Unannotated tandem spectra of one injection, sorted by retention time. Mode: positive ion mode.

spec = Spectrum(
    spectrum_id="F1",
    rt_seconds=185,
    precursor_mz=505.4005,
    masses=[133.025, 191.099, 213.165, 220.003, 221.146, 280.109, 283.161, 291.159, 379.151, 379.186, 427.721, 448.237, 450.997, 503.319],
    heights=[980, 788, 903, 999, 846, 864, 903, 749, 922, 691, 846, 672, 730, 883]
)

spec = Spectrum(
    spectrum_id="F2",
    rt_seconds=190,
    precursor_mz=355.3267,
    masses=[113.057, 134.967, 166.060, 197.112, 197.934, 222.908, 249.117, 249.224, 257.155, 259.109, 262.924, 267.157, 295.050, 313.250],
    heights=[813, 999, 864, 643, 745, 660, 626, 813, 660, 678, 695, 948, 643, 728]
)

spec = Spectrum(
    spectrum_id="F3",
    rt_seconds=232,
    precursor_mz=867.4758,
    masses=[142.932, 147.005, 226.953, 278.143, 309.989, 437.198, 453.164, 454.169, 455.169, 456.264, 478.816, 770.335, 791.699, 809.944],
    heights=[62, 87, 74, 82, 63, 67, 999, 258, 186, 80, 68, 77, 74, 63]
)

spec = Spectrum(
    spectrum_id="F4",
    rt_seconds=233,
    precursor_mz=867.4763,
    masses=[227.965, 266.130, 437.192, 438.194, 453.169, 454.167, 455.166, 456.174, 531.216, 707.836, 740.882, 777.781, 795.315, 823.850],
    heights=[61, 53, 64, 41, 999, 129, 195, 51, 53, 50, 72, 58, 44, 47]
)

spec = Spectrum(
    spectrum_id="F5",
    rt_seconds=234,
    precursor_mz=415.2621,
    masses=[107.084, 117.053, 119.084, 120.089, 133.065, 135.082, 149.039, 208.088, 245.112, 248.303, 275.905, 335.210, 413.199, 413.286],
    heights=[125, 76, 999, 121, 66, 113, 67, 64, 70, 82, 64, 85, 70, 112]
)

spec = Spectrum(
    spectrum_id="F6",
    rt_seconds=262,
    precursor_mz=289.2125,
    masses=[98.099, 107.096, 140.068, 141.125, 159.115, 160.133, 168.907, 211.980, 247.085, 249.144, 263.908, 270.914, 273.191, 287.163],
    heights=[799, 722, 830, 938, 999, 846, 661, 676, 846, 722, 815, 661, 707, 784]
)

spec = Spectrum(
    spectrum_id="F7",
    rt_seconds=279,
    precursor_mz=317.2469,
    masses=[82.996, 162.972, 180.980, 191.040, 232.927, 237.919, 278.914, 281.248, 283.204, 299.198, 301.211, 315.109, 315.148, 315.225],
    heights=[165, 178, 202, 157, 198, 186, 161, 169, 186, 289, 231, 182, 178, 999]
)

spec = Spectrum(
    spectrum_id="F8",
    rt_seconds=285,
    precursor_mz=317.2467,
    masses=[115.875, 200.063, 205.116, 235.901, 239.130, 240.987, 275.155, 285.099, 297.106, 299.196, 300.200, 315.089, 315.126, 315.222],
    heights=[91, 97, 93, 142, 95, 179, 95, 108, 91, 999, 337, 112, 101, 372]
)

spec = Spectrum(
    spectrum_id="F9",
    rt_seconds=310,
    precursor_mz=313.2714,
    masses=[109.099, 122.065, 125.100, 135.112, 177.158, 225.916, 235.047, 246.952, 251.100, 264.981, 265.096, 275.196, 311.187, 311.254],
    heights=[331, 477, 388, 357, 344, 337, 325, 401, 376, 306, 299, 490, 325, 999]
)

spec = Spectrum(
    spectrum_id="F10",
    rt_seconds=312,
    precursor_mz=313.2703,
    masses=[107.086, 177.068, 178.929, 183.081, 212.011, 236.094, 236.982, 248.894, 254.958, 257.190, 280.097, 287.923, 294.962, 311.254],
    heights=[190, 190, 198, 244, 177, 207, 232, 181, 215, 173, 198, 190, 240, 999]
)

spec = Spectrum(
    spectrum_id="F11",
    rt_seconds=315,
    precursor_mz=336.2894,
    masses=[150.092, 165.111, 166.116, 177.123, 180.101, 182.117, 194.114, 208.133, 220.129, 221.133, 291.250, 318.240, 319.242, 334.228],
    heights=[100, 999, 116, 127, 131, 113, 467, 132, 582, 151, 138, 426, 102, 188]
)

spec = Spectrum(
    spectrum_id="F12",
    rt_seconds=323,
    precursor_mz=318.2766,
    masses=[153.028, 162.970, 193.992, 235.167, 241.990, 242.280, 258.271, 301.214, 302.220, 315.198, 316.103, 316.196, 316.228, 316.262],
    heights=[285, 309, 373, 412, 285, 738, 420, 460, 357, 468, 317, 999, 801, 412]
)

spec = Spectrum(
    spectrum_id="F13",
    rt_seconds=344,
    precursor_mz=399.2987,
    masses=[84.004, 199.072, 200.076, 226.951, 243.095, 248.260, 251.023, 261.064, 299.161, 300.162, 312.074, 331.776, 343.188, 354.995],
    heights=[94, 439, 224, 83, 187, 78, 115, 72, 999, 183, 92, 83, 78, 74]
)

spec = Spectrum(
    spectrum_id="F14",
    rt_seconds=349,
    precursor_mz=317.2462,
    masses=[98.005, 120.847, 162.974, 164.948, 171.032, 219.015, 224.971, 256.921, 275.925, 276.835, 283.081, 306.688, 315.158, 315.226],
    heights=[124, 118, 130, 127, 113, 158, 113, 113, 118, 127, 110, 124, 169, 999]
)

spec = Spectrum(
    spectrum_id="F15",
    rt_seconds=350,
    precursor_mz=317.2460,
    masses=[101.004, 113.097, 123.080, 139.006, 181.919, 187.000, 201.982, 245.215, 267.203, 268.020, 275.195, 315.105, 315.187, 315.220],
    heights=[231, 328, 242, 215, 226, 355, 236, 220, 269, 258, 252, 269, 408, 999]
)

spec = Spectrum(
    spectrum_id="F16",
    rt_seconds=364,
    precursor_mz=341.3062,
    masses=[101.952, 210.105, 217.014, 220.910, 228.128, 235.129, 291.201, 296.261, 299.207, 323.189, 338.267, 339.204, 339.247],
    heights=[217, 171, 194, 240, 208, 194, 194, 185, 171, 190, 176, 185, 999]
)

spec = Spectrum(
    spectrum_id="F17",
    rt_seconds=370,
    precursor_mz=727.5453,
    masses=[128.964, 220.931, 226.947, 247.202, 263.783, 280.919, 311.246, 477.218, 514.859, 538.665, 554.899, 623.386, 723.507, 724.510],
    heights=[966, 766, 733, 683, 733, 733, 999, 700, 683, 733, 750, 683, 883, 932]
)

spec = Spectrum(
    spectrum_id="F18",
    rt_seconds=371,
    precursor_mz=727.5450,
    masses=[115.077, 121.060, 162.099, 226.951, 279.124, 291.231, 398.232, 405.171, 437.186, 481.260, 612.966, 628.927, 634.794, 723.512],
    heights=[604, 511, 732, 999, 500, 743, 488, 581, 546, 500, 511, 546, 604, 511]
)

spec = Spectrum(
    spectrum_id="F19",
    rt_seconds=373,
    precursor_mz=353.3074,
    masses=[140.925, 170.920, 176.969, 199.085, 240.903, 270.957, 289.214, 291.904, 302.098, 302.216, 313.292, 336.246, 351.095, 351.299],
    heights=[605, 549, 563, 718, 872, 773, 647, 563, 830, 591, 633, 591, 619, 999]
)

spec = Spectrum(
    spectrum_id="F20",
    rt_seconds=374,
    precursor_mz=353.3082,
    masses=[99.986, 128.021, 143.879, 151.097, 158.932, 160.915, 188.147, 220.838, 227.002, 232.928, 295.960, 315.190, 333.148, 350.708],
    heights=[858, 609, 640, 624, 812, 702, 999, 609, 734, 702, 828, 828, 812, 812]
)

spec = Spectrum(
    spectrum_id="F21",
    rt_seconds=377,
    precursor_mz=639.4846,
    masses=[173.097, 217.087, 218.079, 231.856, 246.092, 287.139, 301.148, 422.871, 462.941, 501.469, 528.835, 553.319, 571.805, 637.147],
    heights=[880, 830, 999, 847, 745, 779, 694, 762, 677, 796, 745, 711, 694, 779]
)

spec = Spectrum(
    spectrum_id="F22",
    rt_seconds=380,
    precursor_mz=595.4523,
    masses=[157.049, 158.962, 200.106, 237.027, 242.949, 262.930, 300.847, 311.259, 315.175, 317.121, 319.254, 509.266, 558.847, 592.754],
    heights=[597, 610, 625, 763, 721, 874, 777, 680, 625, 999, 736, 930, 749, 625]
)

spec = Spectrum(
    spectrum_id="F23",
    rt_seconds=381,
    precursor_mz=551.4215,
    masses=[104.040, 252.194, 344.158, 392.881, 412.954, 425.224, 448.132, 465.247, 467.249, 479.257, 508.767, 511.310, 519.210, 540.628],
    heights=[966, 847, 847, 728, 881, 813, 711, 999, 694, 796, 746, 830, 779, 746]
)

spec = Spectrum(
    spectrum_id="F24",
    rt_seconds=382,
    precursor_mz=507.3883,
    masses=[74.045, 155.065, 155.097, 173.081, 184.102, 186.094, 261.107, 262.179, 278.220, 371.154, 391.100, 445.928, 465.836, 504.762],
    heights=[732, 849, 999, 683, 683, 999, 932, 833, 716, 732, 816, 766, 782, 732]
)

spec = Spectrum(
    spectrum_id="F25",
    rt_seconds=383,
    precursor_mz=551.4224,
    masses=[126.064, 186.084, 200.108, 231.203, 291.247, 425.215, 427.729, 440.882, 465.251, 480.743, 509.875, 527.001, 535.053, 549.408],
    heights=[544, 607, 581, 544, 999, 683, 569, 581, 784, 771, 607, 581, 569, 695]
)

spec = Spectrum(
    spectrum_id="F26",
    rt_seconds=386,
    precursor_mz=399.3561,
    masses=[162.106, 198.967, 219.129, 284.908, 291.125, 315.171, 319.225, 339.189, 352.861, 366.716, 391.135, 391.860, 397.203, 397.294],
    heights=[133, 168, 155, 142, 130, 145, 123, 133, 142, 228, 123, 130, 130, 999]
)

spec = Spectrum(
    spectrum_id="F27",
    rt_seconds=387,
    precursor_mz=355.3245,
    masses=[220.938, 353.266],
    heights=[51, 999]
)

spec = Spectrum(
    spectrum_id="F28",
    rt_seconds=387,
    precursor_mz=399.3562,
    masses=[132.994, 186.926, 203.177, 245.100, 261.042, 322.912, 323.130, 347.373, 365.235, 368.051, 374.007, 396.295, 396.818, 397.290],
    heights=[84, 74, 72, 68, 86, 98, 77, 102, 77, 70, 74, 86, 72, 999]
)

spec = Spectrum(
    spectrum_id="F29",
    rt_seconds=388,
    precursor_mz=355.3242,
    masses=[93.067, 117.067, 353.265, 353.345],
    heights=[33, 32, 999, 30]
)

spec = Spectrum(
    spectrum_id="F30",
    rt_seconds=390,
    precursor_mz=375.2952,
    masses=[111.116, 112.119, 133.085, 133.980, 143.004, 177.109, 195.122, 221.877, 249.110, 273.890, 287.150, 289.146, 313.203, 333.209],
    heights=[219, 167, 187, 175, 183, 171, 999, 199, 179, 227, 167, 195, 175, 175]
)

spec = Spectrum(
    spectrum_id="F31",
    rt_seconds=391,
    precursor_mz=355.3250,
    masses=[353.266],
    heights=[999]
)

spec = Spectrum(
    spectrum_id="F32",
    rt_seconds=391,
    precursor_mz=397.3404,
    masses=[113.130, 157.116, 172.905, 175.954, 196.965, 250.875, 267.912, 271.149, 271.917, 286.135, 315.235, 317.199, 327.934, 355.854],
    heights=[842, 657, 628, 642, 685, 800, 628, 728, 842, 999, 642, 800, 628, 628]
)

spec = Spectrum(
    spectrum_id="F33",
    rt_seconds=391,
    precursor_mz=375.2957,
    masses=[98.978, 125.130, 133.085, 160.970, 177.107, 181.197, 195.123, 204.074, 249.059, 259.085, 296.723, 311.252, 316.073, 373.268],
    heights=[177, 211, 150, 188, 150, 158, 999, 177, 196, 158, 158, 196, 188, 330]
)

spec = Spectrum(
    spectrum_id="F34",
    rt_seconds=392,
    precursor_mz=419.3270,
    masses=[150.024, 216.879, 229.102, 240.177, 263.172, 282.903, 297.917, 353.265, 355.284, 378.070, 417.165, 417.252],
    heights=[735, 735, 735, 905, 886, 829, 999, 754, 641, 679, 829, 754]
)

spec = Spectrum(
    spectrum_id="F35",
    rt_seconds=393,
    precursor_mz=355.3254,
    masses=[353.264],
    heights=[999]
)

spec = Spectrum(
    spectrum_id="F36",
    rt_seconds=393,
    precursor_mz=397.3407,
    masses=[102.064, 119.083, 153.010, 165.083, 195.198, 228.845, 229.104, 231.090, 242.084, 308.016, 320.260, 378.344, 379.088, 379.304],
    heights=[784, 830, 769, 738, 799, 676, 723, 738, 723, 692, 999, 876, 769, 707]
)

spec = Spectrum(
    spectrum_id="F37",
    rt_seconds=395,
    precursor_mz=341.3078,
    masses=[107.109, 195.945, 201.160, 205.153, 229.018, 254.903, 262.933, 264.209, 318.078, 321.277, 339.130, 339.166, 339.193, 339.247],
    heights=[754, 999, 754, 924, 886, 735, 905, 773, 829, 773, 735, 905, 773, 867]
)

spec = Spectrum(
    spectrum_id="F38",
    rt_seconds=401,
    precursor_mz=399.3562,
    masses=[263.928, 397.293, 397.737],
    heights=[34, 999, 42]
)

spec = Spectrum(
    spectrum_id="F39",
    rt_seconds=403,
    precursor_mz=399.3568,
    masses=[117.054, 127.034, 183.067, 194.105, 272.071, 285.147, 293.173, 314.183, 340.362, 358.954, 397.291],
    heights=[50, 58, 52, 52, 52, 58, 50, 50, 58, 49, 999]
)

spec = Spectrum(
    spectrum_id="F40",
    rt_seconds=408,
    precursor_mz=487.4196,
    masses=[156.946, 226.947, 273.126, 297.206, 359.187, 407.910, 435.858, 442.028, 485.272, 485.300],
    heights=[500, 455, 411, 477, 389, 533, 389, 722, 422, 999]
)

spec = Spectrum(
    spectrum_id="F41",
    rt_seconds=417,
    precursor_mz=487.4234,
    masses=[217.102, 234.985, 267.086, 271.159, 301.206, 351.054, 360.889, 377.335, 389.259, 409.011, 439.249, 440.059, 468.382, 485.308],
    heights=[771, 771, 789, 753, 736, 824, 701, 999, 736, 789, 753, 789, 771, 999]
)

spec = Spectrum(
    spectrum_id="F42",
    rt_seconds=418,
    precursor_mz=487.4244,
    masses=[195.121, 216.932, 220.945, 241.886, 261.126, 262.920, 335.708, 355.275, 361.044, 401.170, 421.851, 438.682, 447.903, 448.851],
    heights=[716, 733, 999, 583, 666, 783, 849, 666, 749, 733, 616, 599, 733, 849]
)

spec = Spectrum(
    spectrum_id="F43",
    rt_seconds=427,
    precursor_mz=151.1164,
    masses=[108.904, 110.004, 110.974, 120.075, 124.018, 125.106, 132.003, 134.100, 135.098, 136.109, 142.940, 149.015],
    heights=[341, 302, 302, 287, 403, 341, 240, 449, 999, 557, 356, 325]
)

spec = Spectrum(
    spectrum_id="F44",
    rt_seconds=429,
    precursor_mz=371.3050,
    masses=[369.261, 369.299],
    heights=[50, 999]
)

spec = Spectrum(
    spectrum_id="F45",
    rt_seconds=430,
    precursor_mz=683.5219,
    masses=[183.072, 226.946, 288.926, 314.998, 347.043, 351.901, 352.379, 355.280, 356.284, 366.891, 399.136, 553.762, 566.927, 680.424],
    heights=[71, 68, 74, 76, 63, 66, 71, 999, 183, 63, 79, 77, 66, 87]
)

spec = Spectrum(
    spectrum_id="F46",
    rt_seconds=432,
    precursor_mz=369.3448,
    masses=[114.067, 166.933, 227.128, 227.167, 229.076, 236.988, 257.976, 279.873, 293.091, 298.873, 304.208, 309.332, 310.074, 367.291],
    heights=[588, 646, 646, 573, 632, 690, 632, 544, 617, 573, 558, 999, 602, 955]
)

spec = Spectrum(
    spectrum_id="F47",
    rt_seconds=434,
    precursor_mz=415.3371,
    masses=[158.958, 198.135, 277.952, 292.880, 302.887, 332.937, 335.910, 353.336, 372.255, 397.309, 399.320, 412.319, 412.832, 413.322],
    heights=[105, 59, 66, 56, 57, 60, 68, 59, 66, 68, 66, 63, 63, 999]
)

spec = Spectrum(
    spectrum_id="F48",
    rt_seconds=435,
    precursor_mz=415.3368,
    masses=[109.062, 157.099, 158.965, 173.131, 213.081, 243.136, 291.907, 330.306, 367.326, 373.246, 374.246, 384.318, 393.129, 413.323],
    heights=[76, 81, 106, 94, 101, 76, 105, 73, 80, 81, 85, 81, 105, 999]
)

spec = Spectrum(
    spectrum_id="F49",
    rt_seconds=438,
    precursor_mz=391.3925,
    masses=[133.084, 139.155, 150.028, 151.091, 177.113, 195.121, 203.177, 255.227, 293.217, 315.288, 338.972, 377.325, 377.378, 378.330],
    heights=[95, 61, 44, 73, 134, 999, 41, 45, 44, 69, 42, 501, 54, 42]
)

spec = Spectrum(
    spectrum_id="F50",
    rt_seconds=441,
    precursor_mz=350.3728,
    masses=[107.065, 110.039, 113.131, 133.085, 151.096, 152.100, 183.206, 210.180, 228.239, 271.261, 321.394, 333.300, 334.301, 335.301],
    heights=[59, 41, 42, 205, 999, 112, 99, 55, 54, 52, 42, 907, 233, 113]
)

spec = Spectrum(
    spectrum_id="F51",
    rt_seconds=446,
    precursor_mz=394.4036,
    masses=[107.071, 107.089, 117.091, 133.085, 177.110, 183.207, 194.897, 195.122, 196.127, 197.127, 293.217, 377.325, 377.376, 378.327],
    heights=[58, 59, 56, 200, 104, 89, 58, 999, 235, 77, 58, 739, 88, 142]
)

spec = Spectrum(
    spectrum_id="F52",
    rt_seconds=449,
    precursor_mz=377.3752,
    masses=[55.074, 107.070, 133.085, 151.096, 152.102, 177.112, 183.208, 195.123, 196.126, 197.120, 282.014, 302.251, 311.241, 375.235],
    heights=[38, 33, 217, 82, 36, 108, 81, 999, 155, 39, 36, 33, 32, 37]
)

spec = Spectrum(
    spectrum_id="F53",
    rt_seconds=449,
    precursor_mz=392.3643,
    masses=[133.085, 177.111, 178.120, 183.214, 195.121, 196.125, 221.175, 250.178, 290.203, 374.296, 375.299, 377.324, 378.336, 390.258],
    heights=[207, 113, 104, 61, 999, 92, 232, 168, 60, 75, 81, 664, 98, 92]
)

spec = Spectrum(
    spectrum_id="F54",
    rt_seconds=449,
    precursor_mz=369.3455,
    masses=[158.968, 238.126, 292.124, 303.882, 319.201, 321.120, 333.278, 337.165, 343.206, 349.044, 350.264, 352.372, 353.321, 367.265],
    heights=[833, 599, 583, 716, 583, 633, 716, 800, 733, 999, 950, 999, 666, 583]
)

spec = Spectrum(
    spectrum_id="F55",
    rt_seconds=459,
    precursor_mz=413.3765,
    masses=[153.090, 205.872, 214.917, 276.921, 281.893, 298.931, 337.022, 338.335, 351.259, 354.219, 355.175, 371.157, 410.209, 411.102],
    heights=[842, 718, 789, 648, 999, 648, 771, 718, 771, 683, 683, 964, 701, 736]
)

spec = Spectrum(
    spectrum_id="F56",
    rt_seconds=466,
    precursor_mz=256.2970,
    masses=[119.089, 127.848, 147.912, 158.161, 167.929, 174.156, 183.905, 184.172, 195.135, 195.903, 196.207, 197.150, 214.917, 217.859],
    heights=[830, 728, 660, 999, 610, 592, 660, 745, 626, 677, 626, 626, 592, 914]
)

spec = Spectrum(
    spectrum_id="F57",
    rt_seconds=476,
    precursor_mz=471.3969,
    masses=[158.962, 217.066, 220.129, 228.942, 282.902, 298.933, 312.216, 362.208, 382.833, 383.316, 425.317, 468.342, 469.349, 469.876],
    heights=[487, 474, 500, 769, 577, 563, 525, 640, 500, 487, 538, 487, 999, 563]
)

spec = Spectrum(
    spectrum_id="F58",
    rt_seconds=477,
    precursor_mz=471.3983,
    masses=[133.061, 155.961, 163.078, 171.113, 200.948, 217.958, 265.964, 287.141, 333.951, 369.725, 417.133, 419.326, 469.252, 469.388],
    heights=[613, 680, 626, 733, 533, 520, 559, 639, 533, 746, 613, 559, 639, 999]
)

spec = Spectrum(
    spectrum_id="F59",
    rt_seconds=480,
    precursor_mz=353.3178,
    masses=[110.104, 111.058, 128.948, 147.086, 158.970, 216.917, 264.244, 269.873, 288.922, 294.150, 312.157, 325.138, 333.276, 344.654],
    heights=[564, 474, 500, 641, 474, 487, 999, 487, 564, 551, 538, 474, 602, 512]
)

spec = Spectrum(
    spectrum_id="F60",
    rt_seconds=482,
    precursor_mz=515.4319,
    masses=[139.884, 189.087, 245.065, 293.212, 330.887, 380.956, 381.084, 405.268, 442.331, 443.771, 473.230, 497.906, 513.370, 513.779],
    heights=[811, 957, 853, 811, 853, 770, 770, 811, 811, 853, 936, 957, 853, 999]
)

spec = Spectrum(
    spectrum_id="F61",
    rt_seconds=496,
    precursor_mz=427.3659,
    masses=[90.976, 145.047, 186.136, 226.951, 310.318, 312.301, 335.190, 338.235, 341.250, 362.668, 393.296, 424.256, 425.233, 425.265],
    heights=[580, 693, 644, 532, 951, 612, 629, 999, 629, 693, 596, 564, 644, 612]
)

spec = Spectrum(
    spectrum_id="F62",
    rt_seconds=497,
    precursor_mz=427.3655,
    masses=[140.072, 189.038, 200.994, 220.928, 226.949, 227.944, 240.067, 288.924, 329.824, 340.207, 353.241, 412.349, 413.360, 425.266],
    heights=[360, 273, 313, 433, 999, 273, 360, 792, 366, 346, 273, 346, 300, 293]
)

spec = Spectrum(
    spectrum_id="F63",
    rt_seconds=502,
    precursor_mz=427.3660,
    masses=[158.964, 171.004, 187.055, 195.959, 220.937, 226.950, 288.921, 314.838, 342.273, 343.238, 361.857, 382.850, 385.184, 425.286],
    heights=[286, 164, 229, 160, 202, 156, 225, 187, 248, 156, 210, 160, 202, 999]
)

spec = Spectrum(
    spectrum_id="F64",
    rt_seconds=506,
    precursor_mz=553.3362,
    masses=[143.110, 265.910, 285.829, 287.163, 353.200, 418.372, 420.964, 429.181, 442.219, 472.319, 484.338, 497.889, 519.520, 551.347],
    heights=[262, 262, 406, 306, 300, 375, 293, 300, 275, 343, 275, 281, 306, 999]
)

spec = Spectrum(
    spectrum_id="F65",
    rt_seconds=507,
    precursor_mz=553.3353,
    masses=[109.101, 278.918, 356.898, 412.863, 419.185, 420.199, 446.855, 467.927, 474.185, 517.310, 522.791, 541.718, 551.349, 551.506],
    heights=[302, 395, 273, 273, 553, 287, 295, 273, 295, 302, 316, 280, 999, 331]
)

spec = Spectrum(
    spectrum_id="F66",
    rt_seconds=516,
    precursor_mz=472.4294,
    masses=[153.063, 181.044, 197.073, 201.094, 226.958, 261.076, 289.097, 300.918, 337.924, 393.857, 397.792, 408.310, 449.757, 469.322],
    heights=[419, 376, 483, 558, 430, 537, 473, 408, 430, 397, 387, 483, 655, 999]
)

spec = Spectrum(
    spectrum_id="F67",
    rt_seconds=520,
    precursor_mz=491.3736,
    masses=[163.003, 226.955, 242.276, 270.314, 271.333, 304.172, 307.850, 310.945, 408.275, 420.887, 424.192, 488.272, 488.315, 489.368],
    heights=[947, 775, 930, 913, 775, 740, 913, 999, 723, 637, 672, 655, 999, 672]
)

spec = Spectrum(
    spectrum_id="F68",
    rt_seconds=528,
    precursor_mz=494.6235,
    masses=[158.962, 166.054, 181.160, 216.088, 226.950, 227.191, 242.288, 243.287, 288.922, 362.929, 409.174, 434.244, 456.354, 492.279],
    heights=[671, 557, 571, 599, 999, 628, 557, 699, 956, 870, 599, 714, 585, 685]
)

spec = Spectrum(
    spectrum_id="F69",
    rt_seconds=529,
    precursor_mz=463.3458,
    masses=[111.043, 122.064, 141.071, 162.991, 227.173, 244.061, 269.217, 285.779, 310.210, 341.321, 398.364, 415.347, 439.843, 443.344],
    heights=[694, 999, 999, 677, 660, 897, 660, 677, 745, 762, 660, 677, 626, 846]
)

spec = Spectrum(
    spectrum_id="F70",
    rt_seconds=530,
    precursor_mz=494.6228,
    masses=[202.084, 216.932, 226.953, 242.298, 288.922, 294.951, 305.212, 356.204, 362.939, 393.832, 423.285, 455.344, 481.247, 484.789],
    heights=[874, 767, 856, 821, 838, 803, 713, 838, 999, 731, 874, 821, 803, 910]
)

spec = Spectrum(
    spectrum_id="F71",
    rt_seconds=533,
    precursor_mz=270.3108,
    masses=[102.981, 117.962, 151.925, 184.138, 199.094],
    heights=[999, 796, 851, 721, 721]
)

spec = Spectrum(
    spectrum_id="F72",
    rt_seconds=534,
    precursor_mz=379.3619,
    masses=[128.952, 135.082, 155.041, 160.116, 192.068, 225.118, 254.104, 295.190, 301.206, 309.168, 331.213, 339.323, 349.220, 377.143],
    heights=[528, 494, 482, 494, 609, 563, 471, 999, 643, 471, 804, 494, 551, 540]
)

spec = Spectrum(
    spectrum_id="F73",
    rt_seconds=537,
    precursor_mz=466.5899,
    masses=[108.093, 117.990, 243.290, 262.907, 265.960, 329.847, 401.151, 402.312, 463.277, 463.313, 463.734, 463.779, 464.286, 464.319],
    heights=[622, 933, 753, 639, 868, 688, 721, 688, 786, 737, 688, 786, 999, 835]
)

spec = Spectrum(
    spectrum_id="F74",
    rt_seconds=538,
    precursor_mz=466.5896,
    masses=[174.992, 226.214, 226.947, 262.930, 265.964, 268.952, 293.871, 330.837, 427.194, 434.273, 443.259, 463.269, 463.793, 464.283],
    heights=[457, 482, 530, 999, 602, 482, 469, 457, 505, 505, 505, 566, 926, 505]
)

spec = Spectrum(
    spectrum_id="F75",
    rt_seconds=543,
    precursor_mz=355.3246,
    masses=[100.064, 113.079, 144.103, 153.118, 167.923, 173.041, 190.048, 313.283, 327.044, 331.177, 331.318, 352.715, 353.266, 353.296],
    heights=[599, 313, 321, 330, 304, 669, 304, 304, 443, 313, 547, 365, 399, 999]
)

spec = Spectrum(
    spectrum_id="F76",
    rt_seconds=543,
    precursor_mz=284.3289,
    masses=[116.102, 133.957, 172.163, 226.165, 226.195, 227.223, 247.244, 282.170, 282.279],
    heights=[547, 493, 712, 493, 506, 698, 493, 630, 999]
)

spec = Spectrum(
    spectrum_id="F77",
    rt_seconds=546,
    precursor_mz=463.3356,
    masses=[165.099, 199.091, 208.757, 212.236, 214.250, 242.276, 292.111, 293.200, 327.866, 347.136, 389.209, 397.342, 433.349, 443.373],
    heights=[802, 666, 727, 636, 999, 878, 560, 545, 651, 711, 742, 590, 651, 605]
)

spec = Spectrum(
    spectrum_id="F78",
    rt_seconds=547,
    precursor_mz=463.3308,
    masses=[123.117, 133.079, 158.969, 171.068, 214.249, 215.127, 242.286, 270.318, 305.240, 330.932, 353.239, 381.301, 445.348, 460.269],
    heights=[650, 511, 534, 488, 430, 790, 999, 430, 430, 441, 592, 500, 523, 441]
)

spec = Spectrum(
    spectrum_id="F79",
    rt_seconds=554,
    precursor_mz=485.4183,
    masses=[129.049, 133.090, 214.972, 278.177, 302.921, 323.226, 333.720, 351.162, 441.291, 450.253, 477.076, 478.451, 481.267, 483.258],
    heights=[999, 983, 745, 694, 762, 728, 864, 728, 762, 932, 847, 745, 694, 847]
)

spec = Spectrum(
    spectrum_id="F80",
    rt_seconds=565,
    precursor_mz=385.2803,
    masses=[161.134, 163.007, 164.160, 175.103, 177.107, 178.984, 240.925, 245.131, 252.871, 283.178, 319.155, 383.310, 383.694, 383.745],
    heights=[405, 448, 465, 448, 422, 413, 388, 448, 388, 422, 457, 999, 474, 551]
)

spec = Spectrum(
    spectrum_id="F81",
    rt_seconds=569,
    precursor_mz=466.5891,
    masses=[184.884, 189.153, 242.279, 265.957, 266.996, 271.315, 326.877, 376.213, 377.155, 390.031, 423.208, 463.286, 463.770, 464.310],
    heights=[411, 383, 504, 822, 476, 392, 392, 467, 420, 373, 597, 635, 373, 999]
)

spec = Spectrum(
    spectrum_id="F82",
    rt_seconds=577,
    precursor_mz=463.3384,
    masses=[158.967, 166.052, 166.077, 210.111, 226.948, 240.814, 242.289, 299.262, 325.054, 330.918, 381.301, 393.210, 420.485],
    heights=[979, 685, 745, 999, 803, 764, 901, 784, 784, 881, 705, 725, 842]
)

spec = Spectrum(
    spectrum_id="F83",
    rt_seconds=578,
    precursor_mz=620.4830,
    masses=[175.957, 200.957, 226.953, 242.931, 252.887, 362.927, 452.224, 485.361, 498.898, 552.412, 609.426, 617.369, 617.933, 618.448],
    heights=[455, 437, 464, 455, 446, 589, 428, 634, 616, 500, 491, 660, 616, 999]
)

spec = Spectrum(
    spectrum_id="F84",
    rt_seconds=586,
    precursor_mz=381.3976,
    masses=[109.099, 145.101, 147.114, 159.117, 159.140, 160.119, 161.140, 171.115, 187.059, 195.213, 220.847, 255.207, 273.264, 363.724],
    heights=[602, 715, 817, 987, 624, 647, 567, 624, 613, 567, 613, 999, 624, 613]
)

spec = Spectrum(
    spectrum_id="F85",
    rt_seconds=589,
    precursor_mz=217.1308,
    masses=[133.097, 190.045, 215.124],
    heights=[979, 799, 999]
)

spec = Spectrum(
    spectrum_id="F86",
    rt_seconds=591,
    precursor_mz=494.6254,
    masses=[133.083, 220.937, 226.951, 242.283, 288.920, 294.938, 295.144, 316.886, 356.916, 362.935, 368.952, 459.346, 492.436, 492.546],
    heights=[258, 218, 999, 325, 341, 365, 214, 222, 190, 321, 226, 198, 226, 385]
)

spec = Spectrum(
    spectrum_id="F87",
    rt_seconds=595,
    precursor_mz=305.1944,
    masses=[148.032, 149.023, 158.957, 205.013, 238.902, 257.997, 299.061, 303.077, 303.112, 303.172],
    heights=[519, 752, 532, 480, 571, 610, 519, 467, 999, 545]
)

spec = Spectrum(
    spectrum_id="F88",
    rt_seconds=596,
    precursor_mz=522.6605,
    masses=[178.132, 184.889, 202.080, 226.947, 270.318, 286.308, 320.864, 381.151, 443.312, 459.282, 485.365, 485.813, 488.843, 520.582],
    heights=[495, 791, 485, 425, 435, 425, 455, 465, 425, 415, 415, 455, 415, 999]
)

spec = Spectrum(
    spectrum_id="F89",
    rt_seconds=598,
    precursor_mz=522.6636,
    masses=[143.032, 253.886, 265.156, 270.317, 286.087, 453.169, 480.157, 485.289, 485.362, 488.332, 503.289, 519.815, 520.327, 520.576],
    heights=[585, 609, 585, 719, 767, 999, 585, 707, 804, 633, 707, 536, 585, 670]
)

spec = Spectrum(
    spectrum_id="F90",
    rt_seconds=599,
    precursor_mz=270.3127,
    masses=[95.089, 107.120, 111.115, 132.986, 135.001, 135.830, 140.105, 189.880, 193.079, 223.973, 252.268],
    heights=[749, 711, 999, 941, 692, 711, 961, 673, 769, 846, 769]
)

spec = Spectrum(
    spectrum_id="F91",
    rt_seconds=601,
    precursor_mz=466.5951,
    masses=[163.089, 180.795, 211.119, 212.237, 239.239, 265.959, 270.319, 296.875, 390.086, 399.241, 439.652, 463.286, 463.782, 464.284],
    heights=[250, 317, 329, 256, 317, 530, 268, 329, 274, 280, 262, 475, 999, 341]
)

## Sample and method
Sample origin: Cyanobacteria
MS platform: maXis
Preparation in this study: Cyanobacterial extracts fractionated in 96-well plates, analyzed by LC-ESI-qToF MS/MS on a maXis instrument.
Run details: method: LC-ESI-qToF MS/MS, maXis
Dataset: Cyanobacteria
MassIVE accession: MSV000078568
